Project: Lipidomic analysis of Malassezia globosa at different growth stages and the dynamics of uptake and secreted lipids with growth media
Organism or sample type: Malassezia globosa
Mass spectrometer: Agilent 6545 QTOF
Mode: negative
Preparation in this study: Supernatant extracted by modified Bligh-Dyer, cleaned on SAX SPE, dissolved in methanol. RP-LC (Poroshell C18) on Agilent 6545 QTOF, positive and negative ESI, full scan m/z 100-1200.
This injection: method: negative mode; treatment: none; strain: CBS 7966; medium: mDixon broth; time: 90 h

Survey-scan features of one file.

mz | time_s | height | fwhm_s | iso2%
161.005 | 991 | 1.4e3 | 3 | -
490.318 | 991 | 1.1e3 | 25 | -
457.300 | 991 | 1.1e3 | 8 | -
1176.783 | 992 | 1.1e3 | 9 | -
543.319 | 992 | 1.0e3 | 5 | -
461.330 | 992 | 9.5e2 | 3 | -
513.329 | 992 | 1.8e3 | 26 | -
443.351 | 993 | 1.3e3 | 11 | -
445.319 | 993 | 1.2e3 | 12 | -
145.049 | 993 | 1.2e3 | 12 | -
505.319 | 993 | 9.1e2 | 6 | -
729.617 | 993 | 1.8e3 | 14 | -
462.313 | 993 | 1.3e3 | 38 | -
340.205 | 994 | 1.1e3 | 8 | -
202.998 | 994 | 1.0e3 | 5 | -
164.984 | 994 | 9.6e2 | 4 | -
381.233 | 994 | 9.5e2 | 12 | -
221.024 | 994 | 9.5e2 | 9 | -
297.154 | 994 | 8.8e2 | 5 | -
265.149 | 995 | 1.2e3 | 9 | -
529.323 | 995 | 1.2e3 | 15 | -
200.022 | 996 | 1.1e3 | 4 | -
218.928 | 996 | 2.0e3 | 7 | -
284.269 | 997 | 9.5e2 | 9 | -
231.012 | 997 | 9.1e2 | 10 | -
418.326 | 997 | 1.2e3 | 15 | -
207.010 | 998 | 1.6e3 | 12 | -
142.925 | 998 | 1.1e3 | 7 | -
219.010 | 998 | 8.7e2 | 6 | -
263.036 | 998 | 8.9e2 | 11 | -
159.021 | 999 | 1.1e3 | 2 | -
461.331 | 999 | 1.1e3 | 3 | -
726.505 | 1000 | 1.6e3 | 5 | -
257.937 | 1000 | 9.7e2 | 14 | -
415.323 | 1000 | 1.4e3 | 8 | -
728.505 | 1000 | 1.3e3 | 7 | -
475.308 | 1000 | 9.0e2 | 23 | -
118.001 | 1000 | 8.7e2 | 4 | -
165.041 | 1000 | 1.8e3 | 6 | -
471.383 | 1000 | 1.6e3 | 6 | -
223.029 | 1001 | 1.3e3 | 6 | -
415.319 | 1001 | 1.2e3 | 3 | -
1315.300 | 1002 | 1.4e3 | 5 | -
128.999 | 1002 | 1.2e3 | 3 | -
218.013 | 1002 | 1.1e3 | 4 | -
201.056 | 1002 | 9.0e2 | 20 | -
162.892 | 1003 | 9.1e2 | 4 | -
533.316 | 1003 | 8.8e2 | 5 | -
505.319 | 1004 | 1.0e3 | 12 | -
429.284 | 1004 | 9.4e2 | 3 | -
249.021 | 1004 | 1.8e3 | 13 | -
251.019 | 1004 | 9.4e2 | 3 | -
501.326 | 1004 | 9.0e2 | 16 | -
148.008 | 1004 | 1.4e3 | 5 | -
189.022 | 1004 | 1.0e3 | 7 | -
129.003 | 1005 | 1.5e3 | 4 | -
247.024 | 1005 | 1.2e3 | 5 | -
107.025 | 1005 | 9.2e2 | 14 | -
163.004 | 1006 | 1.0e3 | 5 | -
500.310 | 1007 | 8.9e2 | 14 | -
161.005 | 1007 | 1.2e3 | 12 | -
461.332 | 1007 | 1.1e3 | 2 | -
206.017 | 1007 | 1.0e3 | 6 | -
217.035 | 1007 | 9.3e2 | 14 | -
216.016 | 1007 | 8.7e2 | 7 | -
560.331 | 1008 | 1.1e3 | 5 | -
415.324 | 1008 | 9.5e2 | 4 | -
176.020 | 1008 | 1.0e3 | 4 | -
429.288 | 1008 | 8.8e2 | 3 | -
339.329 | 1008 | 9.2e2 | 3 | -
172.830 | 1009 | 1.2e3 | 6 | -
501.324 | 1009 | 1.1e3 | 14 | -
202.999 | 1009 | 9.4e2 | 12 | -
458.317 | 1010 | 9.1e2 | 13 | -
490.315 | 1010 | 1.1e3 | 10 | -
429.284 | 1010 | 9.2e2 | 5 | -
753.516 | 1010 | 9.0e2 | 5 | -
162.007 | 1011 | 1.0e3 | 5 | -
102.005 | 1011 | 1.0e3 | 6 | -
1227.285 | 1011 | 1.7e3 | 5 | -
221.024 | 1012 | 1.0e3 | 13 | -
501.307 | 1013 | 1.0e3 | 18 | -
136.862 | 1013 | 9.8e2 | 8 | -
418.326 | 1013 | 1.1e3 | 4 | -
247.027 | 1013 | 1.1e3 | 4 | -
160.010 | 1013 | 9.8e2 | 8 | -
177.017 | 1013 | 1.5e3 | 3 | -
415.321 | 1013 | 1.4e3 | 6 | -
326.189 | 1013 | 9.8e2 | 5 | -
257.938 | 1013 | 9.4e2 | 3 | -
132.021 | 1013 | 9.2e2 | 4 | -
155.018 | 1014 | 8.8e2 | 10 | -
158.976 | 1014 | 9.4e2 | 4 | -
193.012 | 1014 | 8.9e2 | 4 | -
335.013 | 1015 | 1.3e3 | 4 | -
1199.237 | 1015 | 1.0e3 | 6 | -
129.000 | 1016 | 1.6e3 | 11 | -
502.324 | 1016 | 1.1e3 | 11 | -
284.269 | 1016 | 1.0e3 | 6 | -
413.310 | 1016 | 1.0e3 | 8 | -
